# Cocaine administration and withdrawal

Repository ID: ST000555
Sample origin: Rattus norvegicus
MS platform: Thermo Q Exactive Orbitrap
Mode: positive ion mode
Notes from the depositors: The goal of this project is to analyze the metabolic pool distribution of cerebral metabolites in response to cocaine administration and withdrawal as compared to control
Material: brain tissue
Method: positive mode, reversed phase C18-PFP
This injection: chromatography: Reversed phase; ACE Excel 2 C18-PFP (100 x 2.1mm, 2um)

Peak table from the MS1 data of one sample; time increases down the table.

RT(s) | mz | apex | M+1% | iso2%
221 | 403.8 | 5.9e4 | - | -
221 | 345.3 | 4.6e4 | - | -
221 | 784.3 | 4.5e4 | 56 | -
221 | 121.2 | 3.8e4 | - | -
221 | 669.6 | 9.3e4 | - | -
221 | 837.2 | 5.6e4 | - | -
222 | 95.2 | 9.7e4 | - | -
222 | 836.5 | 8.5e4 | - | -
222 | 220.1 | 5.4e4 | - | -
222 | 540.4 | 4.9e4 | - | -
222 | 158.2 | 3.1e4 | - | -
222 | 913.4 | 9.9e4 | 25 | -
222 | 176.1 | 3.2e4 | - | -
222 | 382.0 | 2.9e4 | - | -
223 | 904.9 | 4.2e4 | 66 | -
223 | 904.3 | 3.3e4 | - | -
223 | 913.9 | 3.1e4 | - | -
223 | 998.3 | 5.6e4 | - | -
223 | 330.2 | 5.5e4 | - | -
223 | 932.9 | 3.4e4 | - | -
223 | 312.5 | 5.3e4 | - | -
223 | 941.2 | 4.2e4 | - | -
223 | 190.1 | 4.2e4 | - | -
223 | 318.1 | 3.8e4 | - | -
223 | 950.5 | 2.4e4 | - | -
224 | 416.0 | 1.2e5 | 34 | -
224 | 429.9 | 1.1e5 | - | -
224 | 998.7 | 8.4e4 | 82 | -
224 | 490.0 | 8.2e4 | 38 | -
224 | 396.2 | 7.4e4 | - | -
224 | 320.8 | 7.2e4 | - | -
224 | 476.0 | 6.7e4 | - | -
224 | 478.7 | 5.3e4 | - | -
224 | 430.9 | 5.2e4 | - | -
224 | 990.0 | 4.5e4 | 89 | -
224 | 409.2 | 4.4e4 | - | -
224 | 933.7 | 4.1e4 | - | -
224 | 482.4 | 4.0e4 | 30 | -
224 | 364.1 | 3.7e4 | 28 | -
224 | 431.8 | 3.0e4 | - | -
224 | 556.6 | 2.9e4 | - | -
224 | 315.4 | 2.8e4 | - | -
224 | 495.2 | 2.7e4 | - | -
224 | 410.1 | 2.7e4 | - | -
224 | 415.0 | 9.9e4 | - | -
224 | 359.2 | 9.5e4 | - | -
224 | 407.1 | 7.8e4 | 44 | -
224 | 828.4 | 6.8e4 | 40 | -
224 | 406.1 | 6.0e4 | - | -
224 | 363.2 | 5.7e4 | 30 | 18
224 | 394.2 | 4.7e4 | - | -
224 | 290.0 | 4.6e4 | - | -
224 | 321.2 | 4.4e4 | - | -
224 | 402.3 | 4.3e4 | - | -
224 | 555.7 | 3.7e4 | - | -
224 | 867.1 | 3.6e4 | - | -
224 | 399.2 | 3.6e4 | - | -
224 | 858.3 | 3.5e4 | - | -
224 | 426.0 | 3.4e4 | - | -
224 | 373.1 | 3.2e4 | - | -
224 | 322.1 | 3.1e4 | - | -
224 | 327.5 | 3.1e4 | - | -
224 | 868.8 | 3.0e4 | - | -
224 | 310.6 | 2.9e4 | - | -
224 | 319.1 | 2.9e4 | - | -
224 | 468.0 | 2.8e4 | - | -
224 | 392.1 | 2.8e4 | - | -
224 | 922.5 | 2.6e4 | - | -
224 | 246.1 | 2.6e4 | - | -
224 | 374.2 | 2.6e4 | - | -
224 | 387.2 | 2.5e4 | - | -
224 | 411.1 | 2.5e4 | - | -
224 | 320.2 | 2.5e4 | - | -
224 | 429.2 | 2.5e4 | - | -
225 | 345.2 | 6.6e4 | - | -
225 | 863.9 | 5.8e4 | 29 | -
225 | 297.4 | 5.2e4 | - | -
225 | 346.2 | 5.2e4 | - | -
225 | 852.5 | 4.4e4 | 63 | -
225 | 562.5 | 4.0e4 | - | -
225 | 466.3 | 3.3e4 | - | -
225 | 833.7 | 3.0e4 | - | -
225 | 804.6 | 3.0e4 | - | -
225 | 311.5 | 2.9e4 | - | -
225 | 383.3 | 2.8e4 | - | -
225 | 955.2 | 2.8e4 | - | -
225 | 813.5 | 2.8e4 | 72 | -
225 | 961.9 | 2.7e4 | - | -
225 | 347.2 | 2.6e4 | - | -
225 | 749.1 | 2.6e4 | - | -
225 | 869.3 | 2.5e4 | - | -
225 | 447.2 | 2.4e4 | - | -
225 | 413.9 | 2.4e4 | - | -
225 | 378.0 | 1.1e5 | - | -
225 | 377.1 | 1.0e5 | - | -
225 | 361.2 | 9.0e4 | - | -
225 | 960.2 | 7.3e4 | - | -
225 | 360.2 | 7.0e4 | - | -
225 | 379.0 | 6.1e4 | - | -
225 | 276.2 | 5.3e4 | - | -
225 | 928.1 | 4.5e4 | - | -
225 | 812.8 | 3.0e4 | - | -
225 | 908.0 | 2.8e4 | - | -
225 | 874.0 | 2.7e4 | - | -
225 | 831.5 | 2.6e4 | - | -
225 | 979.6 | 2.5e4 | - | -
225 | 676.0 | 1.1e5 | 16 | 16
225 | 376.2 | 6.4e4 | - | -
225 | 911.2 | 4.4e4 | - | -
225 | 917.4 | 3.4e4 | - | -
225 | 910.2 | 3.2e4 | - | -
225 | 927.5 | 3.2e4 | - | -
225 | 962.8 | 3.1e4 | - | -
225 | 854.6 | 2.8e4 | 61 | -
225 | 832.1 | 2.7e4 | - | -
225 | 907.6 | 2.6e4 | - | -
225 | 877.1 | 2.5e4 | - | -
226 | 185.2 | 9.5e4 | - | -
226 | 898.8 | 6.8e4 | 52 | -
226 | 584.5 | 5.0e4 | 36 | -
226 | 859.1 | 4.4e4 | 34 | -
226 | 333.2 | 3.2e4 | - | -
226 | 785.9 | 2.8e4 | - | -
226 | 948.5 | 2.8e4 | 48 | -
226 | 601.2 | 2.4e4 | - | -
226 | 375.2 | 5.0e4 | - | -
226 | 879.1 | 4.6e4 | - | -
226 | 898.2 | 3.7e4 | - | -
226 | 250.1 | 3.6e4 | - | -
226 | 841.2 | 3.0e4 | 63 | -
226 | 909.3 | 2.8e4 | - | -
227 | 504.4 | 4.5e4 | - | -
227 | 792.0 | 2.5e4 | - | -
227 | 428.2 | 5.7e4 | - | -
227 | 447.7 | 5.1e4 | 36 | -
227 | 872.6 | 2.5e4 | 39 | -
228 | 446.0 | 9.5e4 | - | -
228 | 313.1 | 7.8e4 | - | -
228 | 314.2 | 3.4e4 | - | -
228 | 194.1 | 6.0e4 | - | -
228 | 999.6 | 3.3e4 | - | -
229 | 193.2 | 7.0e4 | - | -
229 | 229.2 | 2.9e4 | - | -
229 | 902.2 | 1.0e5 | - | -
229 | 891.0 | 8.8e4 | - | -
229 | 791.7 | 5.0e4 | - | -
229 | 897.8 | 4.8e4 | - | -
229 | 904.3 | 4.5e4 | 44 | -
229 | 999.1 | 3.5e4 | - | -
229 | 911.6 | 2.5e4 | - | -
229 | 363.1 | 2.4e4 | - | -
230 | 744.4 | 1.1e5 | - | -
230 | 165.1 | 9.7e4 | - | -
230 | 340.3 | 9.2e4 | - | -
230 | 902.6 | 8.9e4 | 72 | -
230 | 606.5 | 7.2e4 | - | -
230 | 230.1 | 6.2e4 | - | -
230 | 896.3 | 5.0e4 | - | -
230 | 989.8 | 5.0e4 | 58 | -
230 | 460.2 | 4.5e4 | - | -
230 | 970.1 | 4.3e4 | 50 | -
230 | 272.0 | 3.9e4 | - | -
230 | 526.3 | 3.4e4 | - | -
230 | 912.3 | 3.3e4 | - | -
230 | 946.5 | 2.8e4 | - | -
230 | 458.8 | 9.2e4 | - | -
230 | 228.0 | 7.3e4 | - | -
230 | 216.1 | 4.0e4 | - | -
230 | 233.1 | 3.9e4 | - | -
230 | 917.6 | 3.7e4 | - | -
230 | 908.7 | 3.0e4 | - | -
230 | 916.8 | 2.4e4 | - | -
230 | 455.4 | 8.0e4 | - | -
230 | 714.7 | 5.8e4 | - | -
230 | 779.6 | 5.6e4 | - | -
230 | 469.7 | 4.7e4 | 48 | -
230 | 450.2 | 4.3e4 | 18 | -
230 | 964.1 | 3.2e4 | - | -
230 | 845.8 | 2.5e4 | 54 | -
231 | 857.5 | 5.7e4 | - | -
231 | 351.0 | 5.6e4 | - | -
231 | 316.2 | 3.8e4 | - | -
231 | 317.3 | 7.8e4 | - | -
232 | 333.2 | 8.7e4 | - | -
232 | 206.2 | 7.8e4 | - | -
232 | 952.9 | 6.4e4 | - | -
232 | 899.3 | 4.8e4 | - | -
232 | 829.8 | 4.4e4 | - | -
232 | 332.5 | 3.8e4 | - | -
232 | 837.0 | 3.7e4 | - | -
232 | 824.6 | 3.0e4 | 30 | -
232 | 355.3 | 2.7e4 | - | -
232 | 879.6 | 7.6e4 | - | -
232 | 189.1 | 5.3e4 | - | -
232 | 548.3 | 3.2e4 | - | -
232 | 897.2 | 2.7e4 | - | -
233 | 157.2 | 4.7e4 | - | -
233 | 480.5 | 3.7e4 | - | -
233 | 754.2 | 3.5e4 | - | -
233 | 334.2 | 1.1e5 | - | -
